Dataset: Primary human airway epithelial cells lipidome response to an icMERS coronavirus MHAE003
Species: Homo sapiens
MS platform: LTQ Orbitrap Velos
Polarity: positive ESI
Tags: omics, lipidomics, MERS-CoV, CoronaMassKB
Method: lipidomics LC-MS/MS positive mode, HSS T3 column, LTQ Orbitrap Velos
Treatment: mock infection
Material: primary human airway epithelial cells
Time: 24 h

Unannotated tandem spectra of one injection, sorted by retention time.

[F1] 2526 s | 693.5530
```
184.091 | 10000
567.527 | 349
635.687 | 221
637.558 | 498
675.724 | 1244
676.631 | 221
```

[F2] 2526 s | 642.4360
```
156.138 | 454
255.231 | 786
271.905 | 385
314.342 | 3945
315.346 | 2474
326.345 | 432
328.357 | 10000
329.361 | 5566
534.474 | 414
613.266 | 371
```

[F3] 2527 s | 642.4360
```
501.565 | 679
519.482 | 1790
584.662 | 257
607.648 | 291
623.890 | 268
624.796 | 1088
625.618 | 10000
626.266 | 330
```

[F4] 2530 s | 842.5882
```
482.456 | 999
657.851 | 7334
701.835 | 977
728.697 | 1382
730.851 | 1362
782.649 | 1100
783.708 | 1016
808.873 | 2744
824.764 | 10000
842.598 | 5381
```

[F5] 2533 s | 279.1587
```
149.114 | 1693
205.210 | 10000
207.243 | 233
```

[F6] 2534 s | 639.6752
```
527.515 | 1093
542.526 | 1201
565.573 | 951
576.766 | 1021
579.615 | 2969
581.577 | 1729
583.472 | 9541
594.725 | 1157
621.632 | 10000
622.630 | 2793
```

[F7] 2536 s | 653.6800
```
227.202 | 683
255.232 | 10000
256.234 | 788
283.264 | 552
326.339 | 854
327.345 | 1547
340.355 | 426
513.038 | 336
549.486 | 332
621.510 | 5283
```

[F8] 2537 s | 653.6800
```
255.320 | 5889
329.817 | 577
541.604 | 484
595.739 | 1016
597.596 | 2961
607.689 | 533
609.929 | 486
621.754 | 10000
635.806 | 3970
636.713 | 1482
```

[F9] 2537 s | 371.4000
```
116.968 | 2947
195.036 | 10000
203.143 | 836
268.949 | 735
283.319 | 775
285.009 | 791
300.326 | 661
301.329 | 2092
343.376 | 5225
353.360 | 2206
```

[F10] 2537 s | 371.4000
```
161.139 | 219
189.104 | 285
195.044 | 732
203.196 | 676
269.183 | 303
329.245 | 2008
353.383 | 4683
354.340 | 357
355.202 | 10000
356.076 | 475
```

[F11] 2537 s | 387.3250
```
149.197 | 345
173.137 | 821
187.219 | 233
201.234 | 10000
219.164 | 1035
243.241 | 1534
331.264 | 1072
369.445 | 657
```

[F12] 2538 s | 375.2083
```
263.083 | 1602
319.146 | 6992
375.208 | 10000
```

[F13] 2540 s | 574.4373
```
292.349 | 2854
319.376 | 2015
339.398 | 2597
419.471 | 3132
461.521 | 9363
462.565 | 3207
487.504 | 10000
537.676 | 2561
555.740 | 2500
556.633 | 6054
```

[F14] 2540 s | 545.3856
```
308.265 | 1141
363.316 | 597
487.423 | 10000
488.391 | 607
489.506 | 1519
490.391 | 1256
501.589 | 1730
527.661 | 2632
528.634 | 4148
529.497 | 3533
```

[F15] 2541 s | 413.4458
```
103.007 | 785
245.222 | 853
311.719 | 482
337.262 | 592
341.325 | 890
357.291 | 1293
386.452 | 594
395.460 | 514
397.402 | 10000
398.423 | 1552
```

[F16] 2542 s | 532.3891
```
375.208 | 6284
431.271 | 10000
487.333 | 4934
```

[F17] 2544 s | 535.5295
```
281.139 | 1786
423.292 | 762
479.398 | 6270
480.515 | 529
489.582 | 1226
490.504 | 3521
503.276 | 3384
517.671 | 5508
519.209 | 10000
520.489 | 902
```

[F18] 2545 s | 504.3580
```
266.203 | 527
392.393 | 2246
441.477 | 537
446.471 | 742
447.543 | 3259
448.475 | 10000
459.539 | 615
470.684 | 532
486.673 | 6328
487.583 | 7686
```

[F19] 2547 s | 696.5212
```
184.112 | 552
210.265 | 10000
333.352 | 728
364.426 | 2703
636.736 | 407
637.610 | 324
658.770 | 411
659.881 | 333
678.795 | 1093
679.774 | 416
```

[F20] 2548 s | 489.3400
```
320.146 | 271
321.151 | 211
375.209 | 703
376.211 | 5405
377.214 | 8481
432.274 | 2954
433.277 | 10000
489.340 | 3247
```

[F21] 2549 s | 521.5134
```
195.095 | 1792
197.191 | 1770
210.234 | 5444
395.462 | 1961
463.556 | 10000
465.020 | 3499
465.664 | 6145
475.716 | 2932
491.713 | 3460
506.783 | 2276
```

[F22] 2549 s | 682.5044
```
195.141 | 1191
196.218 | 10000
196.889 | 1011
264.329 | 7344
265.002 | 533
357.442 | 539
503.297 | 540
504.672 | 1603
520.679 | 3071
664.775 | 837
```

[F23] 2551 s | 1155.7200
```
503.105 | 5102
659.731 | 5126
717.644 | 5667
729.384 | 4474
741.628 | 4244
850.200 | 7229
1036.122 | 10000
1097.856 | 4427
1137.989 | 9479
1147.290 | 5469
```

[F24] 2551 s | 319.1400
```
263.083 | 10000
```

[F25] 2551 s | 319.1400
```
263.207 | 10000
263.819 | 1189
```

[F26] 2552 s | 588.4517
```
487.478 | 7530
488.557 | 6149
489.469 | 9779
507.687 | 1799
530.618 | 1792
552.822 | 1501
570.149 | 6984
570.824 | 8944
571.715 | 1812
579.509 | 10000
```

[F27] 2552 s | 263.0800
```
132.158 | 10000
139.181 | 381
149.034 | 246
179.198 | 428
180.216 | 308
203.175 | 666
206.250 | 361
227.248 | 266
235.297 | 340
246.139 | 227
```

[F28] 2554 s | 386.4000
```
173.206 | 756
201.193 | 10000
201.826 | 1541
368.686 | 861
```

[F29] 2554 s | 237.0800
```
116.968 | 5229
134.978 | 716
152.989 | 203
195.036 | 10000
237.083 | 1389
```

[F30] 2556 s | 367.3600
```
95.123 | 3836
97.129 | 6445
125.151 | 3380
149.049 | 3138
267.329 | 2072
279.348 | 2474
297.368 | 9454
309.372 | 10000
321.347 | 5502
339.349 | 8475
```

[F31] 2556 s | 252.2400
```
113.126 | 1158
138.148 | 10000
153.154 | 9131
153.837 | 1838
234.241 | 788
```

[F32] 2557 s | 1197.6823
```
132.987 | 1034
146.019 | 229
226.068 | 491
318.056 | 332
336.066 | 10000
704.543 | 566
722.555 | 308
744.535 | 229
866.596 | 242
884.607 | 3872
```

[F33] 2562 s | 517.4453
```
140.107 | 380
251.198 | 1874
333.276 | 277
363.323 | 3525
389.339 | 210
405.321 | 5381
443.385 | 182
445.401 | 704
502.422 | 837
517.446 | 10000
```

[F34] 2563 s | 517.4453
```
363.444 | 1486
405.478 | 10000
461.453 | 347
499.605 | 963
502.609 | 1074
```

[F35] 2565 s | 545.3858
```
471.508 | 578
485.686 | 550
487.727 | 1438
488.848 | 1716
489.570 | 9683
501.817 | 609
509.755 | 963
526.656 | 2590
527.700 | 10000
528.770 | 963
```

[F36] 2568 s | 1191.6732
```
170.996 | 612
261.028 | 10000
279.039 | 3337
321.049 | 1520
380.247 | 1475
392.247 | 455
542.300 | 6245
900.580 | 6963
1147.683 | 529
1191.674 | 888
```

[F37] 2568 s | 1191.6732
```
380.354 | 303
542.432 | 2352
662.569 | 267
762.833 | 258
780.728 | 802
882.808 | 527
900.814 | 10000
901.617 | 360
1173.925 | 1342
```

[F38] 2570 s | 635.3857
```
401.303 | 289
457.354 | 3115
513.433 | 1008
523.436 | 553
579.465 | 10000
580.166 | 536
```

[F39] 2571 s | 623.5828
```
286.328 | 10000
286.973 | 943
511.415 | 585
547.715 | 4524
565.696 | 535
567.532 | 4875
578.769 | 323
604.980 | 228
605.747 | 1278
606.713 | 651
```

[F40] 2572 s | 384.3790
```
83.098 | 2634
181.210 | 2108
212.269 | 2281
255.308 | 3845
273.182 | 1385
296.790 | 1094
305.369 | 1172
337.383 | 10000
349.677 | 1626
352.788 | 1836
```

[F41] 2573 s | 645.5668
```
97.900 | 232
135.995 | 256
220.998 | 223
321.378 | 237
344.189 | 230
363.172 | 349
413.505 | 236
526.441 | 317
558.462 | 10000
628.386 | 1097
```

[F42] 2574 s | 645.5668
```
475.517 | 609
526.628 | 460
532.671 | 392
533.632 | 532
558.677 | 10000
587.649 | 1130
589.510 | 734
626.854 | 497
627.749 | 2676
628.624 | 3127
```

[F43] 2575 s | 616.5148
```
476.408 | 5462
503.608 | 2835
504.503 | 3292
558.576 | 10000
559.602 | 3243
560.585 | 2497
571.646 | 2348
597.719 | 3101
598.663 | 9399
599.723 | 2540
```

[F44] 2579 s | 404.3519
```
121.120 | 1482
149.127 | 10000
149.934 | 1493
275.333 | 735
346.426 | 1189
357.752 | 834
367.693 | 690
369.423 | 822
375.699 | 840
385.670 | 4680
```

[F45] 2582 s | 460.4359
```
127.146 | 847
131.124 | 10000
163.208 | 569
191.237 | 639
328.656 | 550
397.482 | 2290
401.704 | 674
404.433 | 2688
414.752 | 862
443.525 | 2908
```

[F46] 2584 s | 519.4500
```
251.269 | 306
252.270 | 289
405.488 | 2834
406.476 | 10000
407.471 | 3965
503.614 | 3445
```

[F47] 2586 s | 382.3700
```
111.138 | 1774
282.307 | 10000
301.237 | 1434
321.336 | 1515
324.389 | 6108
325.376 | 1605
327.228 | 1941
338.375 | 1060
355.375 | 1050
365.365 | 9067
```

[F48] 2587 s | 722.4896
```
333.414 | 865
364.380 | 1392
390.416 | 4271
581.724 | 854
635.599 | 10000
661.676 | 832
663.649 | 1854
703.820 | 1004
704.827 | 2189
705.702 | 1992
```

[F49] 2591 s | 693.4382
```
184.066 | 5332
185.092 | 699
609.644 | 438
619.482 | 930
634.964 | 844
635.588 | 10000
637.454 | 2441
665.615 | 7397
674.903 | 1987
675.653 | 5659
```

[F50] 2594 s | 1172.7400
```
850.799 | 3759
875.804 | 5257
893.021 | 4189
932.882 | 5696
987.604 | 3496
1031.047 | 4320
1055.971 | 5845
1087.758 | 10000
1113.438 | 7059
1155.231 | 7113
```

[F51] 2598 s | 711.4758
```
476.478 | 3669
517.718 | 3166
574.819 | 3768
613.797 | 4516
651.843 | 3378
652.870 | 2940
653.933 | 3047
655.693 | 3061
693.743 | 10000
694.706 | 6778
```

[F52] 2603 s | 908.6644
```
227.278 | 10000
228.080 | 358
487.494 | 483
515.651 | 469
531.508 | 250
559.455 | 254
891.130 | 716
891.883 | 2581
```

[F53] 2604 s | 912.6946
```
227.284 | 6899
255.303 | 10000
271.289 | 254
299.316 | 280
359.356 | 380
387.374 | 472
827.797 | 354
895.045 | 242
895.974 | 659
```

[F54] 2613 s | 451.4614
```
99.136 | 10000
123.128 | 2815
137.123 | 700
155.183 | 6895
155.925 | 470
183.093 | 579
185.233 | 575
325.208 | 492
395.461 | 4563
415.485 | 836
```

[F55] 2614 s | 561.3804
```
449.527 | 945
501.613 | 1383
503.674 | 2161
504.657 | 1434
505.478 | 2780
515.614 | 1353
525.704 | 935
542.676 | 3239
543.654 | 10000
544.685 | 1197
```

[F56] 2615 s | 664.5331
```
184.164 | 2188
227.929 | 7451
271.299 | 795
359.439 | 1464
551.583 | 526
552.546 | 1570
607.695 | 1750
608.612 | 10000
646.843 | 1750
647.710 | 4028
```

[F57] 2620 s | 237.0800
```
116.968 | 5220
134.978 | 747
152.989 | 203
195.036 | 10000
237.083 | 1393
```

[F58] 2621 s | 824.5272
```
184.114 | 8779
210.103 | 842
721.648 | 966
737.735 | 1265
765.749 | 5386
766.830 | 878
781.829 | 834
790.823 | 1149
806.808 | 10000
807.827 | 1016
```

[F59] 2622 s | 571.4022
```
300.325 | 539
371.383 | 991
514.602 | 2339
515.518 | 2575
527.560 | 1049
535.750 | 744
552.745 | 6010
553.679 | 10000
554.625 | 1526
562.979 | 693
```

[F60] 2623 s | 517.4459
```
363.432 | 1456
405.432 | 10000
406.413 | 264
499.683 | 223
502.559 | 1395
```

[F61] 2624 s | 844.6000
```
184.073 | 10000
199.170 | 1355
219.174 | 852
227.200 | 3201
228.204 | 759
255.232 | 828
264.268 | 941
283.019 | 6821
284.021 | 1076
562.492 | 1730
```

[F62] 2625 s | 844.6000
```
283.198 | 1017
562.614 | 532
584.685 | 936
659.792 | 9082
724.826 | 577
730.704 | 1151
808.859 | 754
810.788 | 3816
826.785 | 10000
827.645 | 516
```

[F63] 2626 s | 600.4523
```
315.379 | 1406
360.295 | 1918
502.584 | 2232
513.521 | 4764
543.567 | 2752
544.488 | 1989
558.518 | 1512
581.752 | 3987
582.716 | 10000
583.691 | 3138
```

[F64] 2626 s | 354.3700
```
103.114 | 10000
125.111 | 299
137.131 | 206
175.143 | 6450
282.317 | 292
291.330 | 487
298.130 | 731
319.337 | 317
335.386 | 287
337.336 | 3691
```

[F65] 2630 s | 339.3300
```
111.137 | 2495
121.135 | 2124
149.156 | 3277
167.177 | 1285
181.200 | 1331
191.223 | 1120
199.253 | 6161
255.314 | 10000
322.376 | 6493
```

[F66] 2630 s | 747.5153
```
184.073 | 10000
185.077 | 1292
463.220 | 292
```

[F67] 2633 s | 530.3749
```
467.489 | 825
470.406 | 980
471.565 | 981
473.702 | 1550
474.512 | 3046
485.565 | 1853
486.592 | 925
511.614 | 2029
512.618 | 10000
513.549 | 6086
```

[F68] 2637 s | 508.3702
```
315.106 | 4055
452.543 | 262
462.698 | 450
472.684 | 1161
489.777 | 1980
490.654 | 10000
491.687 | 873
493.701 | 262
```

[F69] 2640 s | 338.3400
```
127.169 | 1820
151.066 | 2296
167.219 | 2169
206.260 | 1694
212.105 | 10000
213.216 | 3052
235.285 | 3367
253.733 | 2478
319.863 | 4622
322.264 | 3489
```

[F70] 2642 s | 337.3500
```
109.148 | 10000
123.135 | 9414
127.028 | 863
133.105 | 875
141.066 | 2112
221.249 | 1471
265.327 | 1061
268.278 | 1799
277.297 | 2002
309.254 | 1427
```

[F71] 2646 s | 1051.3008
```
448.285 | 2881
921.925 | 7508
939.370 | 5288
940.018 | 6655
951.873 | 3252
966.933 | 4432
1017.173 | 3616
1033.384 | 10000
1034.191 | 4018
1043.681 | 3556
```

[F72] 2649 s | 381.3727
```
125.154 | 10000
153.187 | 3916
156.193 | 3398
195.229 | 3447
199.236 | 4326
255.299 | 5889
269.321 | 6113
321.333 | 6558
337.347 | 3210
```

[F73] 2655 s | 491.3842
```
123.134 | 1577
434.503 | 3828
435.480 | 5853
445.484 | 3318
455.681 | 4963
459.660 | 1780
460.565 | 10000
461.558 | 8698
474.548 | 2160
483.020 | 1461
```

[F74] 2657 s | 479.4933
```
335.682 | 647
348.683 | 1224
395.467 | 704
404.686 | 2477
419.670 | 1811
421.652 | 1272
423.502 | 10000
443.712 | 1476
447.698 | 1452
460.691 | 4732
```

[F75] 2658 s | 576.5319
```
309.379 | 729
352.429 | 1246
464.553 | 10000
557.686 | 430
558.657 | 779
559.573 | 290
```

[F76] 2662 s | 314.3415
```
83.064 | 764
99.056 | 3459
153.092 | 418
164.977 | 402
168.181 | 1509
192.167 | 568
225.039 | 649
297.068 | 10000
297.680 | 1632
303.800 | 446
```

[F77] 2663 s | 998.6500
```
493.771 | 2382
494.705 | 1967
656.887 | 1202
836.771 | 1644
858.606 | 1348
878.771 | 2517
887.098 | 1544
913.758 | 1075
980.905 | 10000
982.040 | 1592
```

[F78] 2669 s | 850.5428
```
653.655 | 1813
665.696 | 1553
737.872 | 2295
738.844 | 1384
763.829 | 3013
791.739 | 8716
792.840 | 2603
814.744 | 1375
832.883 | 10000
833.814 | 1559
```

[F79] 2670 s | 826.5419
```
184.171 | 10000
641.788 | 1089
713.833 | 469
714.822 | 800
739.847 | 1054
766.879 | 433
767.784 | 588
792.945 | 416
808.832 | 8013
809.963 | 616
```

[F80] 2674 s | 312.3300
```
134.851 | 8765
138.178 | 2195
150.168 | 7427
166.111 | 1854
236.292 | 1926
253.176 | 3838
255.275 | 6313
267.302 | 10000
```

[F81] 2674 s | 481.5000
```
140.143 | 10000
141.147 | 4397
142.150 | 218
481.501 | 1864
```

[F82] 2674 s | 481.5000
```
140.175 | 10000
142.187 | 250
425.509 | 296
466.570 | 718
```

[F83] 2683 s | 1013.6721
```
573.765 | 4145
806.612 | 3416
843.974 | 3962
877.787 | 5473
893.629 | 10000
902.081 | 6013
953.898 | 4353
982.018 | 3688
995.762 | 7931
996.431 | 4931
```

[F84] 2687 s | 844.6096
```
481.412 | 4844
482.456 | 5508
483.443 | 2505
484.428 | 2747
659.799 | 4783
690.750 | 1121
730.822 | 833
808.891 | 962
810.852 | 2551
826.844 | 10000
```

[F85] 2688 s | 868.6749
```
255.946 | 10000
271.306 | 2751
387.476 | 3425
683.833 | 765
756.905 | 966
808.894 | 850
809.868 | 1141
835.003 | 692
850.897 | 3657
851.916 | 5371
```

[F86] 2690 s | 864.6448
```
227.915 | 763
255.321 | 10000
255.944 | 1373
487.488 | 583
515.536 | 464
805.813 | 385
847.137 | 653
847.906 | 2715
```

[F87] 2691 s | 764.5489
```
375.377 | 2039
390.445 | 686
401.450 | 622
472.553 | 1082
498.440 | 574
541.584 | 1344
623.702 | 10000
664.692 | 836
706.677 | 569
746.663 | 5288
```

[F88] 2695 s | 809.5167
```
146.982 | 629
184.073 | 10000
185.077 | 1079
255.231 | 1128
283.264 | 866
284.268 | 389
311.294 | 384
541.419 | 624
626.524 | 370
665.416 | 423
```

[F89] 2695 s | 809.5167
```
184.159 | 5186
255.317 | 4929
283.330 | 4927
668.880 | 3977
724.668 | 10000
749.856 | 3201
750.771 | 6816
791.689 | 8208
792.448 | 6509
800.767 | 5186
```

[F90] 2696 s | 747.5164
```
125.000 | 416
184.073 | 10000
185.077 | 1065
563.464 | 307
564.467 | 1768
```

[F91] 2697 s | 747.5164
```
184.156 | 3489
390.400 | 1268
391.484 | 1010
634.722 | 1627
635.712 | 1710
687.795 | 2014
688.701 | 10000
689.659 | 1691
729.778 | 5073
730.894 | 1500
```

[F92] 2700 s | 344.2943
```
255.166 | 3280
281.216 | 1232
314.878 | 957
325.683 | 1760
326.393 | 6334
327.336 | 10000
329.338 | 3422
```

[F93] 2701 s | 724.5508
```
184.214 | 10000
361.427 | 858
364.427 | 1951
390.431 | 3257
541.666 | 600
583.635 | 824
665.669 | 2949
666.738 | 259
705.827 | 471
706.786 | 1788
```

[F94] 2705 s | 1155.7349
```
260.182 | 3262
287.266 | 10000
842.711 | 3756
932.856 | 3604
1063.774 | 3367
1104.196 | 4050
1118.324 | 3380
1119.452 | 7306
1138.101 | 7551
1148.227 | 4678
```

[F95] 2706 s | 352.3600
```
98.125 | 3230
123.126 | 10000
124.088 | 5723
236.261 | 4746
251.231 | 4109
309.249 | 3301
```

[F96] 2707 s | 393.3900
```
95.086 | 325
97.101 | 249
109.101 | 481
123.117 | 434
137.132 | 349
141.091 | 261
151.148 | 212
375.374 | 10000
```

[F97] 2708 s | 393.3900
```
137.158 | 1090
193.244 | 996
211.256 | 700
221.223 | 813
239.281 | 1078
281.345 | 1482
337.414 | 1171
374.771 | 2321
376.358 | 10000
377.044 | 1083
```

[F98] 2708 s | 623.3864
```
399.135 | 857
455.198 | 5737
511.261 | 10000
567.323 | 2576
623.380 | 211
```

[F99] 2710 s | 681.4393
```
184.162 | 2705
341.418 | 3779
423.427 | 5527
424.471 | 10000
569.701 | 3540
623.637 | 2844
625.527 | 4509
662.809 | 3713
663.695 | 8745
664.731 | 2389
```

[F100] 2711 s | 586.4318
```
320.295 | 5156
505.650 | 961
514.738 | 1898
523.751 | 925
526.619 | 1221
530.673 | 4080
550.870 | 2589
567.719 | 3290
568.729 | 10000
569.763 | 4726
```

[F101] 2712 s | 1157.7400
```
255.287 | 10000
256.224 | 3472
283.247 | 1658
284.303 | 730
387.471 | 403
410.179 | 337
498.525 | 347
885.943 | 322
1139.908 | 603
1141.113 | 2206
```

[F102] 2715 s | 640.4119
```
550.810 | 1534
559.678 | 1566
568.868 | 1939
577.708 | 2082
582.789 | 2764
584.541 | 2885
596.883 | 2007
621.928 | 2300
622.762 | 10000
623.651 | 8208
```

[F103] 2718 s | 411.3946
```
115.068 | 10000
127.082 | 1057
153.187 | 1377
171.148 | 5952
185.160 | 5635
200.213 | 3711
243.264 | 3420
267.328 | 564
352.409 | 601
355.368 | 8716
```

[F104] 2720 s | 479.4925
```
123.147 | 203
140.184 | 10000
406.668 | 213
421.495 | 373
423.507 | 1690
434.496 | 1161
462.547 | 752
```

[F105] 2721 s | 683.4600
```
552.942 | 2438
571.732 | 3677
623.051 | 1456
623.843 | 2480
624.713 | 3198
625.792 | 3691
627.664 | 2017
664.854 | 2642
665.740 | 10000
666.604 | 3635
```

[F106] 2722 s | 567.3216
```
140.143 | 291
177.091 | 234
343.073 | 3230
399.135 | 9204
455.198 | 10000
511.261 | 2177
```

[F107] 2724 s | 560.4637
```
138.149 | 1681
364.359 | 1424
486.657 | 10000
500.654 | 4187
501.689 | 795
502.822 | 794
503.792 | 2291
541.722 | 1958
542.697 | 3853
543.626 | 1069
```

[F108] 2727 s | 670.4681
```
413.475 | 1093
515.529 | 399
517.569 | 329
519.598 | 1021
533.522 | 767
607.608 | 922
624.605 | 452
625.614 | 10000
626.307 | 464
```

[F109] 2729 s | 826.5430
```
184.098 | 6255
513.827 | 1013
697.932 | 995
714.896 | 1554
767.744 | 1000
790.857 | 1354
792.869 | 1621
808.724 | 10000
809.698 | 2217
812.164 | 1251
```

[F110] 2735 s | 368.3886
```
111.124 | 5850
116.129 | 3833
138.120 | 3110
140.170 | 4763
147.182 | 1964
186.230 | 2175
193.246 | 3047
326.365 | 8828
338.657 | 10000
349.695 | 7236
```

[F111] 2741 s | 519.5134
```
109.101 | 4402
123.145 | 3984
137.151 | 2688
151.154 | 10000
193.211 | 5913
395.466 | 3660
413.430 | 3291
463.475 | 2710
500.658 | 2661
502.532 | 2605
```

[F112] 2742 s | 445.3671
```
132.149 | 5957
161.126 | 949
189.204 | 10000
207.198 | 1560
239.284 | 1519
315.270 | 507
389.477 | 373
403.495 | 373
427.518 | 2421
429.134 | 3501
```

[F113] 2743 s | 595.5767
```
253.232 | 903
535.465 | 1370
537.088 | 877
537.747 | 2462
539.429 | 9099
550.696 | 1347
559.573 | 1400
576.849 | 1498
577.693 | 10000
578.751 | 3551
```

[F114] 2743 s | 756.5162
```
95.085 | 414
110.021 | 335
120.966 | 1448
138.128 | 355
146.981 | 437
184.073 | 10000
207.998 | 9668
549.487 | 2898
571.469 | 891
615.495 | 960
```

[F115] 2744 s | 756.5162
```
184.141 | 3474
208.057 | 5859
549.679 | 4067
571.717 | 2286
615.682 | 9229
644.747 | 2549
669.711 | 5645
697.700 | 4788
698.820 | 2686
738.704 | 10000
```

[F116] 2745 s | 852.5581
```
184.132 | 2456
286.952 | 10000
657.619 | 2527
739.089 | 1674
766.021 | 4407
792.970 | 2327
793.699 | 3613
794.887 | 1923
834.792 | 7778
835.610 | 2460
```

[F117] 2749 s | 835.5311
```
481.496 | 2454
575.715 | 5659
723.739 | 2140
748.785 | 2159
750.697 | 4775
775.814 | 2003
776.855 | 4666
777.908 | 2448
817.780 | 10000
818.842 | 2949
```

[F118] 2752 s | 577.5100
```
121.153 | 1982
123.159 | 1937
135.175 | 4307
293.359 | 3136
502.717 | 10000
503.726 | 3181
520.685 | 2474
521.649 | 2505
558.747 | 3786
559.705 | 9219
```
